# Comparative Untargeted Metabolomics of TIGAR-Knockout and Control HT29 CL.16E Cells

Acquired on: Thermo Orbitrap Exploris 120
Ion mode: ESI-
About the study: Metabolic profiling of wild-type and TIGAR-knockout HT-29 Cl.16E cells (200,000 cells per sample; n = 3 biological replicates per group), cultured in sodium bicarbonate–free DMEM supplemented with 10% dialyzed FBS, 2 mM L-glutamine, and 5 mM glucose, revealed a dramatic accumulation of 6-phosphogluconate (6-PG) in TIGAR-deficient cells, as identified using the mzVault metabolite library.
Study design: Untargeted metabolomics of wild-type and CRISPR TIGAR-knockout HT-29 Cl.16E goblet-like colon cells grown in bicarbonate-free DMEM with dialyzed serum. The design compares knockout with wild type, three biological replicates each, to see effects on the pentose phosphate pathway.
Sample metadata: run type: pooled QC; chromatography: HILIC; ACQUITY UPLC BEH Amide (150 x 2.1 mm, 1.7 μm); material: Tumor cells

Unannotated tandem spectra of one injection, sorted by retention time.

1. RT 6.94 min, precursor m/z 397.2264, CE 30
strong (>30%): 202.0788 203.0863
medium (5-30%): 61.9885 201.0720 397.2267
weak (<5%): 78.9592 93.9302 168.0562 221.0293 258.8855 378.8312 378.8894

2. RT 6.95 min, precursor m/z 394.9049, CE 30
strong (>30%): 202.0788 203.0865
medium (5-30%): 201.0715 376.8965
weak (<5%): 78.9593 274.8809 278.8729 280.8705

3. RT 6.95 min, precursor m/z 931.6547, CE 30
strong (>30%): 202.0788 203.0862
medium (5-30%): 201.0710
weak (<5%): 124.9130 127.1721 128.0352

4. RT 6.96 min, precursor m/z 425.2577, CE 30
strong (>30%): 202.0788 203.0856
medium (5-30%): 61.9882 201.0709 425.2602
weak (<5%): 78.9591

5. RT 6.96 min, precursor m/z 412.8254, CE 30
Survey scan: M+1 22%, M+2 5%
strong (>30%): 202.0788 203.0862
medium (5-30%): 78.9592 201.0709 258.8853 412.8242
weak (<5%): 96.9697

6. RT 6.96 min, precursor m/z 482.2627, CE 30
strong (>30%): 202.0788 203.0863
medium (5-30%): 115.0036 158.9258 181.0989 201.0705
weak (<5%): 88.0405 119.1348 149.0358 171.9487 236.1401 256.0208 384.9840

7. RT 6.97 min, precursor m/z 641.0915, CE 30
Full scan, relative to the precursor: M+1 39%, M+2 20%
strong (>30%): 94.9968 202.0788 203.0861
medium (5-30%): 78.9591 96.9695 153.0193 155.0148 173.0251 201.0711
weak (<5%): 96.9931 105.0182 128.0354 133.0125 158.9013 175.0220 248.9886 263.0180 327.0158 367.0291 387.0322 472.9607 604.7685 622.7713

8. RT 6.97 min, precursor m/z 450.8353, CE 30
strong (>30%): 202.0788 203.0864
medium (5-30%): 78.9591 201.0711
weak (<5%): 51.0485 139.8311 202.8756 203.1683 313.1394 414.8135

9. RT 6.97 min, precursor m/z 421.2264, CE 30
strong (>30%): 202.0788 203.0856
medium (5-30%): 80.9653 201.0706 202.1021
weak (<5%): 119.0174 168.1056 213.0778 329.1414 337.6529

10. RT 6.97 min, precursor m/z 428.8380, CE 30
strong (>30%): 202.0788 203.0862
medium (5-30%): 78.9591 116.9285 201.0717
weak (<5%): 147.8144 168.9543 203.0498 345.9597

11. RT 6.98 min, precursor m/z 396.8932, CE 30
strong (>30%): 202.0788 203.0861
medium (5-30%): 61.9883 78.9591 201.0717 202.0552 202.1020 258.8878
weak (<5%): 358.8125 378.8907

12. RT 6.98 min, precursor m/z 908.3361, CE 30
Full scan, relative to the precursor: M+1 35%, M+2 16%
strong (>30%): 202.0788 203.0862
medium (5-30%): 179.0563 201.0715 202.1022 748.2571
weak (<5%): 96.9698 125.0257 145.9262 183.7921 246.1739 483.5060 545.1747 654.8691 676.3379 861.6542

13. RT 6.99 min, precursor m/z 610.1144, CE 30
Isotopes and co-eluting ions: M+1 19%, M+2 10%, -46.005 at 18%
strong (>30%): 202.0788 203.0862
medium (5-30%): 201.0713 272.0899 306.0773
weak (<5%): 74.0247 143.0467 253.0454 254.0784 309.2884 582.3469

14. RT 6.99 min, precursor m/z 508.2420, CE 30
strong (>30%): 202.0788 203.0865
medium (5-30%): 201.0713 202.1022
weak (<5%): 78.9592 233.0104 415.1351 477.0982

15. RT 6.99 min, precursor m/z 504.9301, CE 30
strong (>30%): 202.0788 203.0860
medium (5-30%): 158.9250 201.0718 278.8735 504.9317
weak (<5%): 188.8074 486.9212

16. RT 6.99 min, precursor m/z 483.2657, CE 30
strong (>30%): 202.0788 203.0861
medium (5-30%): 115.0038 158.9257 201.0709
weak (<5%): 78.9595 88.0404 236.1396 384.9815

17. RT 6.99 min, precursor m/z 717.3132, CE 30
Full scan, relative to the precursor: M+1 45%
strong (>30%): 202.0788 203.0855
medium (5-30%): 96.9697 201.0717
weak (<5%): 78.9448 78.9594 142.8788 147.0756 675.1699

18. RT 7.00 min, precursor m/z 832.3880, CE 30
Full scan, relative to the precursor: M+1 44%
strong (>30%): 202.0788 203.0861
medium (5-30%): 201.0709
weak (<5%): 99.9739 142.9608 202.1017

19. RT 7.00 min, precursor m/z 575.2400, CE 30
strong (>30%): 202.0788 203.0863
medium (5-30%): 201.0711
weak (<5%): 402.0968

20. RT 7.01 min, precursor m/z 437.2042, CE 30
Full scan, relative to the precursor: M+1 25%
strong (>30%): 78.9591 202.0788 203.0864
medium (5-30%): 61.9885 96.9695 126.0561 143.0833 186.0777 197.0940 201.0716 239.1029 241.1215 316.8629 400.8048 418.8087 418.8749
weak (<5%): 116.9286 138.0567 185.0457 195.0763 268.1338 272.8742 365.1269 388.2654 419.8103

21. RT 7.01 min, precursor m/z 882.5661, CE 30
strong (>30%): 202.0788 203.0859
medium (5-30%): 96.9699 201.0709
weak (<5%): 331.0814 823.5114 833.2880

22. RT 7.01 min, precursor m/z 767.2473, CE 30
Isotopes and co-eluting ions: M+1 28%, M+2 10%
strong (>30%): 202.0788 203.0863
medium (5-30%): 201.0717 202.1017 383.1190 545.1741
weak (<5%): 179.0560 221.0685 355.6702 497.1510

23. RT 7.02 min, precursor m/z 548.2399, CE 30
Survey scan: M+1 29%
strong (>30%): 202.0788 203.0859
medium (5-30%): 201.0710 202.1020
weak (<5%): 72.9665 78.9591 274.6995

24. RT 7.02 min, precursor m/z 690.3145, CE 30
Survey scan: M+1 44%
strong (>30%): 202.0788 203.0862
medium (5-30%): 201.0717
weak (<5%): 78.9594 85.0050 264.2661 491.2541

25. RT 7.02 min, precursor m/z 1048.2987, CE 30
strong (>30%): 202.0788 203.0860
medium (5-30%): 201.0713 205.9478 242.2973 243.5886 285.9813 304.2170 385.7053 494.0121 943.7817 1021.9780 1040.4641

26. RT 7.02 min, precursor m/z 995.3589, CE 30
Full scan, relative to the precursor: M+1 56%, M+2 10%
strong (>30%): 202.0788 203.0857
medium (5-30%): 201.0714 383.1204
weak (<5%): 154.0017 154.0519 241.1058 280.8416 312.1626 610.6533

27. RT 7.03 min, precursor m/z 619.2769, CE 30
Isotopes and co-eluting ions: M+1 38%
strong (>30%): 202.0788 203.0862
medium (5-30%): 201.0712
weak (<5%): 96.9706 568.2908

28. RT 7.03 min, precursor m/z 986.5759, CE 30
strong (>30%): 202.0788 203.0857
medium (5-30%): 201.0713
weak (<5%): 341.1888

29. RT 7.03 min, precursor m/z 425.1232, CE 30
strong (>30%): 202.0788 203.0865
medium (5-30%): 61.9884 78.9592 134.0474 201.0719
weak (<5%): 85.8806 137.0861 255.9286 383.7945

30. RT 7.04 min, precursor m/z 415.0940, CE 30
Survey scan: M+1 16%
strong (>30%): 202.0788 203.0859
medium (5-30%): 78.9592 201.0711 202.1022
weak (<5%): 96.9703 123.9861 198.9840

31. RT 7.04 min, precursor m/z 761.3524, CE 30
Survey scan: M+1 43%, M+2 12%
strong (>30%): 202.0788 203.0865
medium (5-30%): 201.0717 202.1019
weak (<5%): 96.9702 259.7091 333.0385 410.0329

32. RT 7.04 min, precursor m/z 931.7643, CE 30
strong (>30%): 202.0788 203.0863
medium (5-30%): 201.0714
weak (<5%): 277.2850 344.3238

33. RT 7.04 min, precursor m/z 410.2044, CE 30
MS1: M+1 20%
strong (>30%): 202.0788 203.0857
medium (5-30%): 78.9590 201.0716 202.0552
weak (<5%): 392.8025

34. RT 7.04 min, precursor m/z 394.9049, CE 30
strong (>30%): 202.0788 203.0860
medium (5-30%): 78.9592 201.0709 202.0553 202.1022 274.8815 376.8947
weak (<5%): 62.8889 96.9700 123.0061 192.2312 272.2763 304.8824 315.2792 351.9863 376.8412

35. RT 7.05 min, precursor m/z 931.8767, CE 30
strong (>30%): 202.0788 203.0860
medium (5-30%): 201.0711 202.1018
weak (<5%): 114.0675 213.1421

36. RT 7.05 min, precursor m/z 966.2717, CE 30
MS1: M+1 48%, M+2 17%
strong (>30%): 202.0788 203.0865
medium (5-30%): 201.0714 707.2197
weak (<5%): 126.8816 303.1405 545.1750 684.4910

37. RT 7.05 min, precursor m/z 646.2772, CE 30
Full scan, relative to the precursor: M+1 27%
strong (>30%): 202.0788 203.0866
medium (5-30%): 201.0710
weak (<5%): 78.9592 81.9752

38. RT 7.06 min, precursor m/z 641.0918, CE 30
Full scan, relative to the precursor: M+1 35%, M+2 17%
strong (>30%): 94.9971 202.0788 203.0864
medium (5-30%): 78.9592 96.9694 96.9926 155.0152 173.0246 201.0710 367.0276
weak (<5%): 110.9232 133.0130 153.0191 175.0219 270.7461 307.0118 327.0169 387.0366

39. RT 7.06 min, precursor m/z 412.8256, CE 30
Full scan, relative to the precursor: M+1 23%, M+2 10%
strong (>30%): 202.0788 203.0871
medium (5-30%): 201.0717 412.8274
weak (<5%): 88.9249 96.9287 113.1472 117.0709 151.0409 166.0267 197.7624 394.8092

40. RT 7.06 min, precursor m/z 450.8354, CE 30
strong (>30%): 202.0788 203.0854
medium (5-30%): 78.9592 201.0703
weak (<5%): 53.8965 61.0824 91.9486 170.8707 311.7292

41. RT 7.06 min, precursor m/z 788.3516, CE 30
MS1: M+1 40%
strong (>30%): 202.0788 203.0864
medium (5-30%): 201.0720 202.1019
weak (<5%): 702.5848 729.2373

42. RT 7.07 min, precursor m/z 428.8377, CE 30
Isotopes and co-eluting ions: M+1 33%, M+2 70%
strong (>30%): 202.0788 203.0859
medium (5-30%): 116.9284 201.0705
weak (<5%): 78.9590 88.9628 157.8745 208.8887 255.0869 256.2726 387.6889 410.7847

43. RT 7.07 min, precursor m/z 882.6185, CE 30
strong (>30%): 202.0788 203.0863
medium (5-30%): 201.0716
weak (<5%): 93.9628 505.4296 509.1283 591.3882

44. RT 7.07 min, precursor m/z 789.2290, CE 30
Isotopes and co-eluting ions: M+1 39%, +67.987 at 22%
strong (>30%): 202.0788 203.0865
medium (5-30%): 201.0717 202.0554 202.1018
weak (<5%): 248.8134 251.9885 259.9908 285.7003 729.1993

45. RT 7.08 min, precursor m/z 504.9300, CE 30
strong (>30%): 202.0788 203.0863
medium (5-30%): 158.9256 201.0716 278.8722
weak (<5%): 90.0701 219.8059 244.8478 392.9044 408.0122 465.3398 486.9203

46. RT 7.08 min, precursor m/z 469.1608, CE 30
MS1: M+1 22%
strong (>30%): 61.9883 202.0788 203.0865
medium (5-30%): 78.9593 201.0706
weak (<5%): 68.0244 133.9697 362.4241

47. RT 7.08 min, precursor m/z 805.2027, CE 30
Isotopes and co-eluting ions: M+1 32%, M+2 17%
strong (>30%): 202.0788 203.0860
medium (5-30%): 201.0714 202.1024 421.0735 583.1292 745.1877
weak (<5%): 95.9677 98.1001 161.0464 185.9719 202.0567 245.9178

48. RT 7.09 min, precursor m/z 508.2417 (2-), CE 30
strong (>30%): 202.0788 203.0865
medium (5-30%): 201.0713 202.1021
weak (<5%): 207.6981 562.3874 922.9884

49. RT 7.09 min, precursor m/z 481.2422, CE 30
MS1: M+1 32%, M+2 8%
strong (>30%): 202.0788 203.0863
medium (5-30%): 201.0714 202.0551
weak (<5%): 61.9886 158.9264 342.8279 448.7830

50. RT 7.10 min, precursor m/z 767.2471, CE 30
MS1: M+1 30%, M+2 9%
strong (>30%): 202.0788 203.0861
medium (5-30%): 161.0454 201.0719 202.1019
weak (<5%): 95.0870 113.0249 119.0357 179.0560 300.8907 353.9172 554.4659

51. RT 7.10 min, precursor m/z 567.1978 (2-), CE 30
strong (>30%): 202.0788 203.0860
medium (5-30%): 201.0713 202.0551
weak (<5%): 177.0438 180.6727 232.2335 239.3680
